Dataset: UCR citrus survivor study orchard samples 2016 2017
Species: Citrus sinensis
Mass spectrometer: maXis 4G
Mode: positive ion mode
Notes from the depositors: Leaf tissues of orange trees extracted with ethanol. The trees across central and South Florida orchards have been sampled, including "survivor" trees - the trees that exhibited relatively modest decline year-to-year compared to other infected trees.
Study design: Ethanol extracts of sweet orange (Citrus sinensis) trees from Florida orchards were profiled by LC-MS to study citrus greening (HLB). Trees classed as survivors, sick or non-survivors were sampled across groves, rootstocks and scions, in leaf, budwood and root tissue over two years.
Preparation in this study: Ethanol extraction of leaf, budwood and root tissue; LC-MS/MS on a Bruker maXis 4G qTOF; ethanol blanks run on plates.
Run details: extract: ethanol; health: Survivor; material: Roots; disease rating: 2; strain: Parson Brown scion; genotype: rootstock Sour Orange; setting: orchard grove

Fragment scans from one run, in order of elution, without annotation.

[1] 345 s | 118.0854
> 78.9677 = 10
> 118.0849 = 100

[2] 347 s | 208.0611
> 111.0187 = 11
> 121.0329 = 11
> 125.9846 = 28
> 143.9955 = 29
> 144.0517 = 17
> 165.0912 = 10
> 176.0432 = 28
> 185.0423 = 44
> 188.0217 = 13
> 194.0533 = 100
> 195.0542 = 10
> 197.0549 = 24
> 197.1816 = 10
> 199.0545 = 12
> 200.0383 = 12
> 204.9782 = 12
> 205.0525 = 10
> 208.0610 = 65

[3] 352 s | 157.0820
> 117.9423 = 8
> 124.9736 = 9
> 124.9930 = 8
> 126.0043 = 7
> 133.9776 = 13
> 134.9768 = 9
> 135.0470 = 7
> 142.9828 = 19
> 152.9930 = 7
> 157.0825 = 100

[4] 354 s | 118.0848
> 76.9280 = 12
> 118.0844 = 100

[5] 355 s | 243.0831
> 112.9605 = 37
> 134.0132 = 96
> 154.9888 = 33
> 159.0771 = 29
> 175.0376 = 100
> 184.0502 = 29
> 187.0393 = 33
> 199.0806 = 49
> 201.0485 = 43
> 204.9209 = 45
> 206.1173 = 33
> 206.9591 = 32
> 215.9502 = 33
> 217.1045 = 29
> 224.1702 = 29
> 227.0679 = 80
> 231.9378 = 60
> 239.0315 = 29

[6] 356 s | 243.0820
> 83.0490 = 32
> 85.0657 = 32
> 97.9897 = 35
> 113.9680 = 60
> 116.0006 = 36
> 131.0444 = 34
> 143.0511 = 40
> 150.8990 = 38
> 154.0803 = 48
> 161.0362 = 44
> 175.0394 = 100
> 176.0446 = 38
> 186.9193 = 39
> 189.0488 = 73
> 211.0719 = 60
> 227.0630 = 35
> 234.2197 = 43
> 236.0589 = 47

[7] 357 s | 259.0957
> 182.0550 = 3
> 189.1287 = 3
> 198.9214 = 4
> 199.9145 = 3
> 201.0607 = 4
> 201.1195 = 4
> 202.0599 = 3
> 205.0465 = 6
> 211.0043 = 3
> 213.0516 = 10
> 216.0804 = 3
> 227.0705 = 8
> 228.0742 = 4
> 229.0480 = 15
> 234.9378 = 7
> 242.0231 = 5
> 252.9500 = 11
> 259.0960 = 100

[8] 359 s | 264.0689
> 77.0047 = 23
> 185.9907 = 26
> 194.8522 = 41
> 200.9292 = 27
> 201.0120 = 28
> 203.0298 = 64
> 217.0304 = 35
> 226.0317 = 100
> 234.0349 = 70
> 235.0343 = 41
> 241.0595 = 27
> 244.0313 = 34
> 249.0250 = 29
> 250.0587 = 63
> 252.9946 = 25
> 253.0336 = 25
> 253.0631 = 25
> 262.0673 = 44

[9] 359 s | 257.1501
> 133.0654 = 10
> 198.0511 = 10
> 205.0264 = 13
> 205.0455 = 16
> 216.9411 = 13
> 226.0337 = 17
> 227.0750 = 11
> 229.0471 = 44
> 229.2123 = 10
> 230.0751 = 12
> 234.0472 = 20
> 234.9402 = 17
> 235.0337 = 19
> 243.0589 = 19
> 244.0755 = 16
> 252.9431 = 10
> 253.0611 = 19
> 257.1472 = 100

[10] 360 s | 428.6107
> 231.0635 = 6
> 306.0203 = 6
> 341.0649 = 5
> 343.0692 = 5
> 359.0720 = 11
> 373.0959 = 5
> 374.0976 = 7
> 387.0540 = 22
> 388.1212 = 6
> 389.1208 = 28
> 395.0708 = 5
> 402.0792 = 26
> 406.0632 = 6
> 409.0386 = 4
> 417.1021 = 100
> 418.1035 = 8
> 426.1165 = 5
> 427.0954 = 5

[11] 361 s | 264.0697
> 131.0033 = 24
> 162.0697 = 28
> 177.9871 = 26
> 203.0069 = 25
> 205.0219 = 28
> 208.0242 = 26
> 211.0253 = 27
> 217.0250 = 37
> 218.0487 = 28
> 225.9792 = 30
> 226.0273 = 100
> 234.0446 = 64
> 235.0344 = 90
> 241.0580 = 27
> 244.0188 = 54
> 245.0499 = 76
> 250.0551 = 64
> 253.0645 = 69

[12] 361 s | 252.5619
> 163.0790 = 28
> 187.0199 = 25
> 190.0216 = 34
> 207.0304 = 22
> 211.0254 = 55
> 212.0182 = 24
> 216.0086 = 26
> 217.0256 = 31
> 217.1646 = 19
> 220.0251 = 25
> 221.0402 = 23
> 226.0290 = 100
> 231.9825 = 21
> 232.0585 = 28
> 235.0364 = 78
> 241.0539 = 22
> 245.0481 = 29
> 245.1401 = 24

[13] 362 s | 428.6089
> 163.0748 = 5
> 165.0603 = 5
> 313.0706 = 5
> 341.0662 = 8
> 359.0669 = 7
> 380.7895 = 5
> 387.0541 = 15
> 389.1171 = 11
> 390.1252 = 7
> 391.0351 = 5
> 395.0471 = 7
> 402.0779 = 17
> 405.0490 = 6
> 407.9860 = 5
> 417.1028 = 100
> 418.1044 = 6
> 419.1042 = 6
> 426.1228 = 10

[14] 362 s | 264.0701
> 180.9014 = 29
> 203.0727 = 33
> 212.0344 = 49
> 216.9636 = 34
> 221.9743 = 28
> 225.0131 = 29
> 225.9928 = 29
> 226.0274 = 66
> 230.9309 = 40
> 234.0438 = 81
> 241.0885 = 36
> 244.0354 = 27
> 244.0589 = 43
> 244.9375 = 28
> 245.0470 = 95
> 251.0617 = 38
> 253.0582 = 100
> 262.0643 = 63

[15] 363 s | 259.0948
> 133.0982 = 7
> 146.0971 = 6
> 175.0371 = 6
> 177.0541 = 10
> 187.0366 = 7
> 189.0505 = 17
> 202.0569 = 7
> 227.0716 = 11
> 229.0499 = 26
> 234.9077 = 6
> 234.9416 = 12
> 243.0993 = 69
> 251.0639 = 6
> 252.9485 = 17
> 253.9466 = 6
> 254.9616 = 11
> 257.2472 = 9
> 259.0922 = 100

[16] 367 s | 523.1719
> 265.0817 = 100
> 266.0854 = 12
> 281.0777 = 15
> 299.0880 = 6

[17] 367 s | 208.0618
> 103.9914 = 14
> 125.9855 = 14
> 129.0669 = 13
> 130.0750 = 8
> 143.9957 = 34
> 150.0654 = 8
> 156.0277 = 10
> 166.9541 = 8
> 167.0341 = 43
> 169.0639 = 12
> 170.0715 = 10
> 175.0217 = 18
> 176.0394 = 100
> 176.1321 = 8
> 185.0448 = 77
> 194.0482 = 39
> 199.0573 = 15
> 208.0600 = 60

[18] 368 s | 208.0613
> 84.9606 = 34
> 102.9685 = 9
> 115.0511 = 7
> 133.0387 = 9
> 148.0408 = 8
> 156.0276 = 12
> 158.0336 = 23
> 167.0311 = 18
> 176.0395 = 92
> 184.0307 = 12
> 184.9731 = 18
> 185.0157 = 10
> 185.0441 = 100
> 186.9700 = 11
> 194.0457 = 18
> 201.0190 = 7
> 205.0607 = 9
> 208.0613 = 41

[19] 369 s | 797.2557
> 86.0943 = 6
> 158.0329 = 4
> 169.0495 = 4
> 189.0512 = 5
> 281.0771 = 100
> 282.0759 = 7
> 299.0391 = 4
> 299.0864 = 25
> 300.0916 = 6
> 458.3194 = 5
> 539.1655 = 38
> 539.2210 = 4
> 540.1644 = 10
> 541.1771 = 5
> 659.6642 = 4
> 673.0243 = 4
> 779.4033 = 5
> 792.8898 = 4

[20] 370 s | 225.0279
> 83.0858 = 13
> 141.0128 = 100
> 142.0220 = 12
> 146.9988 = 11
> 156.9811 = 15
> 157.0105 = 15
> 171.0793 = 19
> 174.9831 = 11
> 184.9431 = 16
> 193.0155 = 11
> 197.9836 = 11
> 202.0121 = 77
> 211.0122 = 22
> 212.0487 = 11
> 213.0126 = 13
> 213.0495 = 12
> 214.0190 = 33
> 225.0254 = 41

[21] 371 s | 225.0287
> 113.9625 = 53
> 123.0803 = 33
> 159.9679 = 58
> 176.9855 = 41
> 182.0761 = 40
> 184.9316 = 42
> 184.9657 = 100
> 192.0550 = 32
> 200.9939 = 34
> 202.0595 = 53
> 202.0969 = 53
> 204.0045 = 31
> 207.9837 = 44
> 211.0134 = 37
> 211.0583 = 48
> 214.0203 = 34
> 223.0242 = 89
> 225.0322 = 41

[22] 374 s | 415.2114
> 87.0452 = 5
> 93.0655 = 4
> 116.9919 = 4
> 119.0842 = 100
> 120.0890 = 8
> 129.0566 = 7
> 135.0790 = 30
> 136.0835 = 5
> 217.1188 = 4
> 281.1617 = 5
> 317.0854 = 4
> 354.8945 = 5
> 370.8773 = 4
> 371.1682 = 5
> 381.0466 = 4
> 389.8767 = 4
> 413.2722 = 6
> 415.2070 = 15

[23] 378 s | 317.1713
> 80.9474 = 7
> 105.0345 = 7
> 125.0530 = 5
> 149.0588 = 30
> 155.0851 = 6
> 161.1206 = 6
> 197.9851 = 5
> 214.0523 = 7
> 215.1429 = 6
> 217.1921 = 7
> 229.0505 = 7
> 253.0241 = 9
> 256.0630 = 8
> 282.1487 = 8
> 283.0727 = 9
> 287.1862 = 6
> 299.2576 = 18
> 317.1721 = 100

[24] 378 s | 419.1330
> 297.0390 = 4
> 303.0453 = 2
> 315.0148 = 2
> 317.1341 = 2
> 328.0563 = 7
> 330.0799 = 2
> 331.1750 = 4
> 346.0681 = 3
> 361.0926 = 8
> 371.0757 = 5
> 373.0558 = 3
> 374.0673 = 3
> 377.0330 = 3
> 386.1085 = 5
> 389.0865 = 34
> 390.0924 = 11
> 404.1111 = 7
> 419.1330 = 100

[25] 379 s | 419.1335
> 197.0104 = 8
> 300.9547 = 7
> 325.1780 = 8
> 331.0439 = 7
> 346.0759 = 11
> 361.0904 = 9
> 361.3789 = 8
> 374.0163 = 7
> 389.0071 = 9
> 389.0835 = 47
> 389.1929 = 6
> 390.0972 = 9
> 394.1895 = 8
> 404.1125 = 16
> 406.1323 = 7
> 411.3365 = 6
> 417.0125 = 7
> 419.1335 = 100

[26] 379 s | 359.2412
> 90.9761 = 12
> 105.0322 = 8
> 107.0846 = 8
> 117.9893 = 11
> 162.0526 = 9
> 193.9434 = 11
> 258.9103 = 10
> 275.0492 = 10
> 287.0569 = 10
> 301.0670 = 10
> 304.9006 = 9
> 308.9313 = 11
> 337.0570 = 12
> 345.0287 = 11
> 345.1349 = 13
> 347.2073 = 9
> 357.2834 = 9
> 359.2387 = 100

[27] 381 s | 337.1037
> 84.9128 = 8
> 124.9980 = 9
> 211.0205 = 7
> 258.8861 = 7
> 259.0904 = 11
> 260.0408 = 6
> 276.9064 = 7
> 287.1034 = 10
> 288.9407 = 8
> 299.9023 = 9
> 303.9227 = 9
> 308.8671 = 6
> 310.8716 = 8
> 312.9141 = 7
> 315.6693 = 7
> 335.1492 = 7
> 335.2167 = 50
> 337.1059 = 100

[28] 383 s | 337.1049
> 172.0198 = 8
> 195.0865 = 11
> 254.0521 = 11
> 269.9212 = 12
> 276.8991 = 9
> 276.9311 = 14
> 278.9154 = 11
> 284.8900 = 10
> 293.9215 = 11
> 306.9082 = 9
> 309.9087 = 12
> 312.9279 = 16
> 319.1755 = 9
> 321.2403 = 14
> 322.2487 = 14
> 330.8953 = 11
> 335.2135 = 25
> 337.1029 = 100

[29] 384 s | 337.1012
> 98.9805 = 9
> 159.0286 = 8
> 171.1166 = 8
> 177.0432 = 9
> 187.1437 = 11
> 211.9794 = 8
> 220.9937 = 10
> 227.8930 = 9
> 244.0141 = 9
> 261.9375 = 8
> 288.8995 = 9
> 305.0998 = 11
> 312.9243 = 15
> 319.9478 = 12
> 322.9117 = 10
> 328.1061 = 10
> 335.2178 = 38
> 337.1042 = 100

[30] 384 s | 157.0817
> 74.9275 = 15
> 115.9568 = 6
> 116.9744 = 7
> 124.9990 = 11
> 133.9760 = 11
> 142.9862 = 9
> 146.1887 = 5
> 157.0815 = 100

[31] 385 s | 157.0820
> 125.0008 = 7
> 128.9516 = 4
> 131.0704 = 14
> 133.9767 = 9
> 142.0795 = 9
> 142.9857 = 18
> 145.9922 = 9
> 157.0814 = 100

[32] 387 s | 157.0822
> 90.9765 = 13
> 116.9732 = 11
> 125.0013 = 6
> 128.0802 = 11
> 133.9760 = 17
> 134.0630 = 15
> 135.9504 = 13
> 142.9885 = 14
> 146.0276 = 13
> 151.9852 = 7
> 154.9902 = 9
> 157.0811 = 100

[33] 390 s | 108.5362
> 78.0040 = 35
> 82.0144 = 100
> 95.0092 = 91
> 96.0097 = 74
> 100.0271 = 71

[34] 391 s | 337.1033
> 100.0758 = 8
> 194.9118 = 8
> 210.9874 = 8
> 232.0915 = 6
> 252.9115 = 5
> 269.1688 = 5
> 281.1705 = 6
> 287.9281 = 7
> 302.9349 = 7
> 310.3427 = 6
> 311.8746 = 5
> 312.2432 = 8
> 318.9512 = 11
> 327.1237 = 8
> 333.0082 = 6
> 335.2196 = 12
> 335.2945 = 6
> 337.1012 = 100

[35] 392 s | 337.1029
> 201.1607 = 5
> 212.9119 = 5
> 248.9480 = 6
> 250.8772 = 6
> 270.9740 = 5
> 278.9053 = 5
> 278.9511 = 7
> 284.8611 = 5
> 285.9470 = 5
> 290.9025 = 7
> 296.1066 = 8
> 308.8913 = 10
> 314.9345 = 5
> 327.8848 = 5
> 329.8802 = 6
> 334.8537 = 5
> 335.2250 = 17
> 337.1062 = 100

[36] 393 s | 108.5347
> 78.0032 = 49
> 86.0064 = 29
> 87.0026 = 29
> 96.0083 = 100

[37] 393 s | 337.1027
> 194.9076 = 10
> 220.1403 = 10
> 234.1207 = 12
> 240.9483 = 11
> 257.0924 = 12
> 276.9045 = 15
> 285.0032 = 12
> 292.9133 = 10
> 296.8902 = 9
> 296.9295 = 14
> 297.0634 = 12
> 308.9037 = 12
> 312.9211 = 9
> 316.1202 = 10
> 319.0630 = 10
> 326.9218 = 12
> 335.2223 = 25
> 337.1037 = 100

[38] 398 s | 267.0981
> 107.0846 = 11
> 133.0641 = 4
> 147.8413 = 7
> 152.9471 = 4
> 163.0685 = 6
> 173.1365 = 3
> 191.8981 = 4
> 236.0836 = 6
> 237.0891 = 5
> 240.9432 = 5
> 243.0972 = 4
> 245.0456 = 4
> 245.1176 = 4
> 247.0420 = 6
> 250.9433 = 7
> 256.0449 = 4
> 265.2423 = 6
> 267.0999 = 100

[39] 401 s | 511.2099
> 105.0314 = 3
> 107.0842 = 4
> 265.0807 = 8
> 267.0324 = 6
> 267.0971 = 100
> 268.1006 = 16
> 281.0739 = 5
> 285.1095 = 27
> 308.1230 = 5
> 341.9522 = 4
> 396.1225 = 4
> 417.0090 = 5
> 431.5017 = 3
> 491.1124 = 4
> 498.4940 = 4

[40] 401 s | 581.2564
> 125.0949 = 1
> 159.1122 = 1
> 169.0441 = 2
> 197.1203 = 1
> 209.0782 = 1
> 234.9472 = 1
> 321.1656 = 1
> 337.1035 = 11
> 338.1024 = 1
> 355.1383 = 1
> 370.3206 = 1
> 395.1653 = 4
> 396.1767 = 1
> 435.1955 = 1
> 446.8652 = 1
> 484.8014 = 1
> 496.0693 = 1
> 581.2566 = 100

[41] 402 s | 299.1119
> 111.0424 = 18
> 133.0277 = 18
> 135.1184 = 15
> 173.0700 = 12
> 176.0463 = 14
> 186.9264 = 15
> 198.9613 = 17
> 199.0594 = 12
> 203.0154 = 12
> 230.9300 = 12
> 237.1427 = 13
> 249.9438 = 14
> 260.7455 = 13
> 260.9159 = 14
> 261.0638 = 35
> 264.0789 = 13
> 276.9366 = 12
> 299.1110 = 100

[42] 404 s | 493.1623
> 231.9390 = 10
> 251.0613 = 20
> 257.0807 = 8
> 265.0791 = 44
> 316.2084 = 10
> 320.8784 = 10
> 326.8129 = 8
> 330.8915 = 8
> 343.1101 = 12
> 365.2151 = 11
> 366.8641 = 12
> 387.8147 = 8
> 388.8579 = 9
> 390.9027 = 8
> 444.8442 = 8
> 455.0461 = 8
> 490.3854 = 8
> 493.1567 = 100

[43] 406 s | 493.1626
> 227.0242 = 13
> 232.9328 = 14
> 251.0564 = 12
> 265.0806 = 46
> 266.1065 = 14
> 339.9838 = 16
> 342.8405 = 15
> 351.8672 = 13
> 358.8697 = 15
> 372.3596 = 16
> 387.8983 = 14
> 423.0433 = 17
> 448.8574 = 22
> 451.8164 = 15
> 462.5005 = 15
> 472.8004 = 13
> 477.7373 = 13
> 493.1593 = 100

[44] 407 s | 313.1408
> 145.1008 = 6
> 149.0603 = 18
> 173.0626 = 8
> 173.0995 = 5
> 190.0495 = 6
> 191.0409 = 6
> 203.0367 = 19
> 215.0315 = 14
> 216.0433 = 6
> 243.0978 = 8
> 244.1051 = 8
> 251.9291 = 6
> 253.2671 = 8
> 257.0775 = 14
> 271.0913 = 7
> 293.2060 = 14
> 299.9001 = 8
> 313.1390 = 100

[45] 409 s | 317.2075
> 105.0356 = 4
> 149.0585 = 5
> 187.1185 = 3
> 196.9173 = 4
> 198.9606 = 3
> 232.9254 = 4
> 255.1938 = 4
> 257.0667 = 4
> 258.9178 = 4
> 262.1083 = 4
> 277.2191 = 5
> 296.9268 = 4
> 299.0344 = 4
> 299.1993 = 19
> 309.9328 = 3
> 315.1641 = 5
> 315.1928 = 12
> 317.2066 = 100

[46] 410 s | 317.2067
> 81.0252 = 6
> 85.0650 = 8
> 90.9821 = 5
> 149.0557 = 23
> 156.0874 = 6
> 157.0620 = 5
> 188.0658 = 8
> 198.0882 = 6
> 212.9165 = 5
> 236.9591 = 6
> 245.1134 = 8
> 261.0973 = 5
> 282.0580 = 7
> 299.1939 = 8
> 304.8885 = 9
> 311.9075 = 7
> 315.1545 = 8
> 317.2059 = 100

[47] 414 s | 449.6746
> 76.0349 = 7
> 84.0446 = 33
> 130.0492 = 51
> 189.0608 = 8
> 245.1078 = 10
> 252.0995 = 10
> 268.1185 = 11
> 282.1084 = 8
> 326.9053 = 8
> 385.1581 = 7
> 386.1528 = 8
> 412.1902 = 9
> 418.1590 = 10
> 433.6559 = 12
> 435.8427 = 10
> 442.1792 = 9
> 447.3025 = 9
> 449.6754 = 100

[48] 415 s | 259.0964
> 161.0587 = 3
> 173.9296 = 3
> 176.0650 = 3
> 187.0348 = 3
> 201.0489 = 4
> 205.0407 = 8
> 213.0509 = 5
> 217.0479 = 8
> 229.0534 = 14
> 234.0094 = 4
> 234.9503 = 6
> 244.0678 = 4
> 247.0956 = 3
> 248.9344 = 5
> 252.9491 = 14
> 254.9054 = 3
> 254.9536 = 8
> 259.0968 = 100

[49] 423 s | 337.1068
> 90.9776 = 8
> 179.0036 = 11
> 241.1656 = 9
> 272.0291 = 8
> 272.8923 = 11
> 276.8941 = 11
> 285.2269 = 17
> 294.1715 = 11
> 294.9122 = 9
> 297.8878 = 12
> 299.9053 = 15
> 300.9023 = 9
> 303.8877 = 9
> 315.1057 = 16
> 331.2038 = 10
> 335.0155 = 11
> 335.2311 = 9
> 337.1031 = 100

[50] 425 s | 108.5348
> 87.0029 = 100
> 96.0073 = 38
> 99.0096 = 45
> 100.8627 = 26

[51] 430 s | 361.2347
> 136.0181 = 11
> 208.1118 = 10
> 282.9376 = 10
> 290.9454 = 10
> 292.9056 = 9
> 302.8969 = 10
> 308.9035 = 9
> 317.1192 = 10
> 328.8601 = 8
> 330.8878 = 19
> 338.8822 = 15
> 343.0359 = 14
> 347.8799 = 9
> 350.8653 = 8
> 350.9008 = 9
> 359.1136 = 27
> 359.2237 = 38
> 361.2389 = 100

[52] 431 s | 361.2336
> 168.8631 = 8
> 262.9119 = 11
> 263.0797 = 8
> 269.9076 = 9
> 291.8960 = 8
> 299.9065 = 12
> 300.3698 = 12
> 311.1196 = 8
> 323.2490 = 9
> 337.8744 = 8
> 338.0233 = 11
> 338.9068 = 14
> 339.0880 = 8
> 341.2727 = 8
> 341.3858 = 9
> 359.1097 = 12
> 359.2100 = 12
> 361.2372 = 100

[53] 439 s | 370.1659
> 202.9523 = 12
> 212.9237 = 12
> 241.0020 = 13
> 256.0559 = 24
> 256.0992 = 12
> 266.9420 = 11
> 272.9214 = 11
> 282.0766 = 12
> 284.0631 = 17
> 286.0674 = 23
> 300.9148 = 12
> 310.0649 = 11
> 325.8789 = 13
> 327.9043 = 12
> 330.8855 = 13
> 340.1090 = 15
> 354.8820 = 18
> 370.1609 = 100

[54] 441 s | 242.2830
> 85.1006 = 49
> 99.1153 = 59
> 179.1393 = 39
> 189.0533 = 100
> 194.9423 = 63
> 199.0321 = 51
> 201.0569 = 34
> 202.9514 = 73
> 203.1093 = 44
> 209.1438 = 76
> 216.1778 = 78
> 229.0835 = 41
> 231.1319 = 68
> 232.9290 = 59
> 233.0324 = 76

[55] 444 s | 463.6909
> 76.0402 = 7
> 84.0430 = 23
> 102.0621 = 6
> 130.0484 = 51
> 177.0343 = 12
> 296.1233 = 6
> 327.8777 = 6
> 338.8875 = 7
> 383.1701 = 8
> 416.1631 = 9
> 418.3349 = 5
> 426.1919 = 5
> 432.1812 = 5
> 434.7212 = 6
> 459.2262 = 17
> 460.2092 = 9
> 461.2269 = 9
> 463.6943 = 100

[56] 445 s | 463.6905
> 84.0414 = 10
> 130.0466 = 25
> 308.9210 = 5
> 335.2569 = 5
> 352.8886 = 5
> 368.8656 = 6
> 377.8781 = 5
> 383.1532 = 5
> 383.3335 = 6
> 417.1624 = 7
> 426.1776 = 16
> 426.6848 = 6
> 447.6893 = 6
> 455.1789 = 10
> 459.2211 = 13
> 460.2110 = 13
> 461.2290 = 6
> 463.6902 = 100

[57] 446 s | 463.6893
> 84.0439 = 7
> 130.0468 = 24
> 183.0424 = 8
> 252.0969 = 9
> 335.2580 = 14
> 336.2656 = 7
> 370.8946 = 7
> 379.8905 = 6
> 414.8917 = 7
> 426.1746 = 11
> 426.6602 = 6
> 426.8340 = 8
> 433.6890 = 7
> 452.1292 = 6
> 455.1904 = 14
> 459.2125 = 7
> 460.2245 = 8
> 463.6937 = 100

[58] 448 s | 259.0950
> 133.9772 = 6
> 158.0792 = 5
> 173.0547 = 5
> 191.1768 = 5
> 198.9148 = 6
> 200.9247 = 5
> 202.9554 = 6
> 205.0480 = 14
> 217.0515 = 8
> 219.9439 = 5
> 227.0725 = 13
> 229.0529 = 28
> 231.0611 = 11
> 234.9345 = 15
> 244.9320 = 7
> 250.9400 = 5
> 252.9508 = 26
> 259.0977 = 100

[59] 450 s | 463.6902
> 84.0445 = 23
> 130.0446 = 11
> 224.1353 = 8
> 262.9148 = 8
> 273.1025 = 8
> 297.9460 = 8
> 322.8723 = 8
> 336.8815 = 15
> 351.8372 = 8
> 378.8422 = 9
> 389.6511 = 8
> 396.8254 = 8
> 399.1692 = 16
> 399.6771 = 8
> 416.9370 = 9
> 426.6782 = 9
> 435.8334 = 11
> 463.6908 = 100

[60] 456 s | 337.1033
> 177.0024 = 35
> 197.1795 = 35
> 250.9805 = 47
> 257.7363 = 52
> 267.0450 = 44
> 269.9236 = 37
> 276.8464 = 39
> 276.9080 = 56
> 294.8959 = 42
> 297.8955 = 47
> 314.9287 = 100
> 315.3901 = 42
> 317.9229 = 44
> 319.1335 = 40
> 326.2301 = 39
> 326.9183 = 44
> 329.8886 = 40
> 329.9113 = 40

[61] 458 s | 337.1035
> 109.1015 = 7
> 136.0057 = 9
> 149.0525 = 7
> 221.9292 = 13
> 252.0699 = 13
> 284.0193 = 12
> 292.9018 = 19
> 294.9157 = 21
> 296.9706 = 8
> 304.1581 = 15
> 308.9149 = 10
> 311.9009 = 11
> 312.9024 = 9
> 313.8929 = 10
> 330.9184 = 14
> 335.1730 = 9
> 337.1052 = 100

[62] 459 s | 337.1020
> 126.0011 = 11
> 222.9865 = 13
> 231.9390 = 14
> 262.9569 = 15
> 273.0037 = 10
> 277.9164 = 13
> 284.0114 = 10
> 292.8994 = 17
> 298.9153 = 13
> 301.2356 = 16
> 305.8790 = 13
> 306.0772 = 11
> 306.9075 = 11
> 308.9033 = 13
> 312.8943 = 16
> 312.9225 = 15
> 313.9408 = 11
> 337.1041 = 100

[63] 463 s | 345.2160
> 118.9201 = 2
> 120.9651 = 11
> 138.9702 = 2
> 185.0777 = 3
> 222.9434 = 2
> 233.0894 = 14
> 251.1055 = 7
> 256.0826 = 4
> 261.1436 = 3
> 269.9222 = 2
> 272.9273 = 2
> 284.1966 = 2
> 295.9079 = 4
> 299.8861 = 3
> 303.0851 = 2
> 309.8752 = 3
> 325.1118 = 3
> 345.2167 = 100

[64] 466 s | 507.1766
> 170.9137 = 2
> 188.9223 = 2
> 190.9578 = 1
> 238.9338 = 3
> 256.9467 = 3
> 265.0811 = 40
> 266.0833 = 9
> 272.8789 = 1
> 301.1421 = 1
> 424.4884 = 1
> 443.8245 = 1
> 456.2401 = 2
> 463.9152 = 2
> 473.9482 = 2
> 484.2096 = 1
> 507.1769 = 100

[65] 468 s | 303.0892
> 97.1003 = 8
> 155.0888 = 8
> 182.0727 = 12
> 194.8996 = 7
> 211.0751 = 6
> 224.0477 = 13
> 240.8943 = 7
> 243.1056 = 7
> 248.8778 = 7
> 250.0231 = 10
> 262.0748 = 28
> 264.8763 = 7
> 271.0823 = 100
> 271.9283 = 10
> 280.0845 = 60
> 288.1442 = 11
> 289.0891 = 55
> 301.1461 = 11

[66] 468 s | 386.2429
> 120.9630 = 14
> 228.8811 = 4
> 233.0871 = 27
> 234.0553 = 3
> 252.9109 = 5
> 270.9319 = 12
> 288.9415 = 4
> 321.7024 = 4
> 345.2144 = 100
> 346.2213 = 10
> 356.8427 = 4
> 359.8624 = 4
> 363.2233 = 8
> 365.0414 = 3

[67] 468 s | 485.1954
> 131.0486 = 14
> 136.9263 = 3
> 159.0419 = 5
> 172.9481 = 6
> 187.0377 = 4
> 189.0538 = 100
> 190.0545 = 10
> 203.0680 = 22
> 218.9565 = 5
> 229.0842 = 8
> 255.1007 = 9
> 283.1345 = 12
> 363.0827 = 7
> 391.1160 = 4
> 443.2115 = 6
> 485.1953 = 52

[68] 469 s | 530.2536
> 131.0467 = 9
> 177.0515 = 9
> 189.0548 = 58
> 190.0574 = 12
> 217.0865 = 11
> 229.0834 = 12
> 255.0974 = 16
> 283.1264 = 12
> 295.1344 = 11
> 333.0938 = 11
> 417.1302 = 14
> 435.8375 = 11
> 463.7911 = 11
> 485.1968 = 100
> 486.1545 = 12
> 486.1974 = 27
> 488.7923 = 10
> 493.1425 = 11

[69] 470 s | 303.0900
> 167.0846 = 9
> 192.8878 = 12
> 194.0669 = 11
> 212.8949 = 13
> 239.0465 = 11
> 243.0978 = 11
> 260.9109 = 10
> 262.0713 = 24
> 269.0029 = 10
> 271.0781 = 26
> 271.9251 = 18
> 280.0801 = 35
> 289.0913 = 100
> 290.0837 = 12
> 291.0793 = 9
> 292.0929 = 11
> 298.0935 = 9
> 301.1564 = 12

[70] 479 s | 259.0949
> 189.0542 = 13
> 191.0864 = 7
> 195.0511 = 6
> 199.0670 = 8
> 202.0244 = 7
> 203.0651 = 5
> 206.0508 = 6
> 217.0757 = 8
> 217.9115 = 5
> 227.0645 = 6
> 229.0486 = 22
> 231.0575 = 6
> 244.0732 = 7
> 245.0872 = 6
> 249.9509 = 11
> 252.9450 = 15
> 252.9718 = 14
> 259.0922 = 100

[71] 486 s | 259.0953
> 177.0523 = 6
> 180.9395 = 7
> 189.0188 = 7
> 189.0583 = 11
> 198.0623 = 10
> 205.0509 = 20
> 212.9220 = 9
> 213.9241 = 6
> 214.0740 = 7
> 215.0283 = 7
> 229.0451 = 16
> 230.9318 = 7
> 234.9401 = 14
> 236.9447 = 6
> 252.9490 = 38
> 253.9417 = 13
> 254.9460 = 6
> 259.0963 = 100

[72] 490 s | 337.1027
> 113.1311 = 11
> 119.0797 = 10
> 139.0358 = 18
> 228.9966 = 19
> 248.9727 = 12
> 267.9246 = 11
> 278.9582 = 14
> 295.9787 = 14
> 303.0712 = 12
> 306.9041 = 10
> 312.9062 = 12
> 314.8988 = 13
> 314.9229 = 14
> 318.9147 = 10
> 325.9110 = 18
> 326.9138 = 16
> 330.9236 = 10
> 337.1017 = 100

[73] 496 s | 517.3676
> 141.0134 = 4
> 153.0937 = 5
> 234.9612 = 5
> 251.0742 = 4
> 274.9004 = 5
> 381.8553 = 5
> 389.3842 = 5
> 398.3784 = 8
> 400.1284 = 6
> 405.8129 = 5
> 420.8395 = 5
> 424.3428 = 4
> 451.2967 = 5
> 451.8591 = 6
> 454.4770 = 5
> 479.0994 = 5
> 486.5334 = 5
> 517.3691 = 100

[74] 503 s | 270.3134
> 137.0123 = 11
> 140.1445 = 10
> 186.0384 = 8
> 195.0961 = 7
> 200.9395 = 9
> 233.9291 = 10
> 237.1042 = 13
> 244.9299 = 11
> 246.0656 = 7
> 250.9477 = 5
> 257.0518 = 8
> 264.8950 = 5
> 270.3151 = 100
